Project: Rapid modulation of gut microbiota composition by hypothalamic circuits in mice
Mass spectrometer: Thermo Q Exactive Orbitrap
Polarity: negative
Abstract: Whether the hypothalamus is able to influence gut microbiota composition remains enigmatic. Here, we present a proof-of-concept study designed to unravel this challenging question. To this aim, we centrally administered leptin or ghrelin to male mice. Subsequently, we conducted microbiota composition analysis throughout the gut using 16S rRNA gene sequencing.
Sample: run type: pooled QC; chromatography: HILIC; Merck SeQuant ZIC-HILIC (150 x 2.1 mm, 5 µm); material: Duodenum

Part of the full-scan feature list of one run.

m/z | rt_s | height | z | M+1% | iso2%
183.004 | 1573 | 5.1e4 | - | - | -
196.921 | 1573 | 4.5e4 | - | - | -
242.899 | 1573 | 4.3e4 | - | - | -
177.953 | 1573 | 2.5e4 | - | - | -
91.027 | 1576 | 3.5e5 | - | - | -
146.961 | 1576 | 7.8e4 | - | - | -
91.019 | 1576 | 6.4e4 | - | - | -
144.979 | 1576 | 5.0e4 | - | - | -
157.972 | 1576 | 4.7e4 | - | - | -
209.950 | 1579 | 7.8e4 | - | - | -
171.987 | 1579 | 6.2e4 | - | - | -
220.962 | 1579 | 4.9e4 | - | - | -
162.895 | 1579 | 3.8e4 | - | - | -
123.903 | 1579 | 2.7e4 | - | - | -
272.912 | 1582 | 3.6e4 | - | - | -
186.898 | 1585 | 4.3e5 | - | - | -
188.896 | 1585 | 1.6e5 | - | - | -
157.052 | 1585 | 3.3e4 | - | - | -
224.042 | 1585 | 2.8e4 | - | - | -
183.004 | 1589 | 4.8e4 | - | - | -
189.871 | 1589 | 3.4e4 | - | - | -
313.931 | 1592 | 8.1e4 | - | - | -
115.016 | 1592 | 3.9e4 | - | - | -
146.973 | 1595 | 7.8e4 | - | - | -
187.870 | 1595 | 7.7e4 | - | - | -
163.930 | 1595 | 6.3e4 | - | - | -
232.925 | 1595 | 4.7e4 | - | - | -
196.948 | 1595 | 3.0e4 | - | - | -
141.987 | 1598 | 3.9e4 | - | - | -
188.859 | 1598 | 3.9e4 | - | - | -
181.901 | 1598 | 3.8e4 | - | - | -
136.053 | 1598 | 3.2e4 | - | - | -
140.037 | 1601 | 4.9e4 | - | - | -
138.861 | 1601 | 4.6e4 | - | - | -
91.028 | 1605 | 3.2e5 | - | - | -
191.863 | 1605 | 5.3e4 | - | - | -
191.929 | 1605 | 4.1e4 | - | - | -
122.977 | 1605 | 2.8e4 | - | - | -
182.981 | 1608 | 1.7e5 | - | - | -
187.853 | 1608 | 1.0e5 | - | - | -
145.951 | 1608 | 7.9e4 | - | - | -
146.961 | 1608 | 7.5e4 | - | - | -
98.026 | 1608 | 5.7e4 | - | - | -
189.850 | 1608 | 5.6e4 | - | - | -
282.940 | 1608 | 4.9e4 | - | - | -
238.932 | 1608 | 4.8e4 | - | - | -
159.887 | 1608 | 2.6e4 | - | - | -
292.896 | 1611 | 5.7e4 | - | - | -
185.896 | 1611 | 3.7e4 | - | - | -
143.072 | 1611 | 2.7e4 | - | - | -
173.958 | 1611 | 2.4e4 | - | - | -
91.027 | 1614 | 2.2e5 | - | - | -
187.870 | 1614 | 1.0e5 | - | - | -
183.005 | 1614 | 6.2e4 | - | - | -
142.997 | 1614 | 6.0e4 | - | - | -
152.997 | 1614 | 3.2e4 | - | - | -
172.028 | 1614 | 2.7e4 | - | - | -
182.982 | 1617 | 2.3e5 | - | - | -
240.911 | 1617 | 1.8e5 | - | - | -
61.990 | 1617 | 5.9e4 | - | - | -
112.983 | 1617 | 5.6e4 | - | - | -
210.868 | 1617 | 4.6e4 | - | - | -
255.922 | 1617 | 4.6e4 | - | - | -
240.946 | 1617 | 2.8e4 | - | - | -
132.031 | 1621 | 5.8e4 | - | - | -
247.989 | 1621 | 3.2e4 | - | - | -
148.920 | 1621 | 2.9e4 | - | - | -
176.844 | 1621 | 2.7e4 | - | - | -
182.982 | 1624 | 2.6e5 | - | - | -
91.029 | 1624 | 2.2e5 | - | - | -
182.998 | 1624 | 1.8e5 | - | - | -
228.985 | 1624 | 1.2e5 | - | - | -
236.953 | 1624 | 9.3e4 | - | - | -
130.993 | 1624 | 6.5e4 | - | - | -
149.992 | 1624 | 4.2e4 | - | - | -
196.948 | 1624 | 2.9e4 | - | - | -
296.891 | 1627 | 3.9e4 | - | - | -
140.982 | 1627 | 3.8e4 | - | - | -
147.031 | 1627 | 3.5e4 | - | - | -
245.902 | 1627 | 3.2e4 | - | - | -
62.001 | 1627 | 2.9e4 | - | - | -
90.982 | 1630 | 2.4e5 | - | - | -
215.881 | 1630 | 2.3e5 | - | - | -
157.977 | 1630 | 2.3e5 | - | - | -
172.959 | 1630 | 2.2e5 | - | - | -
153.901 | 1630 | 5.7e4 | - | - | -
432.839 | 1630 | 3.6e4 | - | - | -
130.052 | 1630 | 3.5e4 | - | - | -
401.899 | 1633 | 7.2e4 | - | - | -
84.991 | 1637 | 1.5e5 | - | - | -
217.878 | 1640 | 7.5e4 | - | - | -
242.899 | 1640 | 3.8e4 | - | - | -
239.904 | 1643 | 1.1e5 | - | - | -
187.942 | 1643 | 6.6e4 | - | - | -
165.907 | 1643 | 2.8e4 | - | - | -
182.982 | 1646 | 3.1e5 | - | - | -
91.028 | 1646 | 2.0e5 | - | - | -
163.874 | 1646 | 1.5e5 | - | - | -
228.983 | 1646 | 1.3e5 | - | - | -
286.912 | 1646 | 6.2e4 | - | - | -
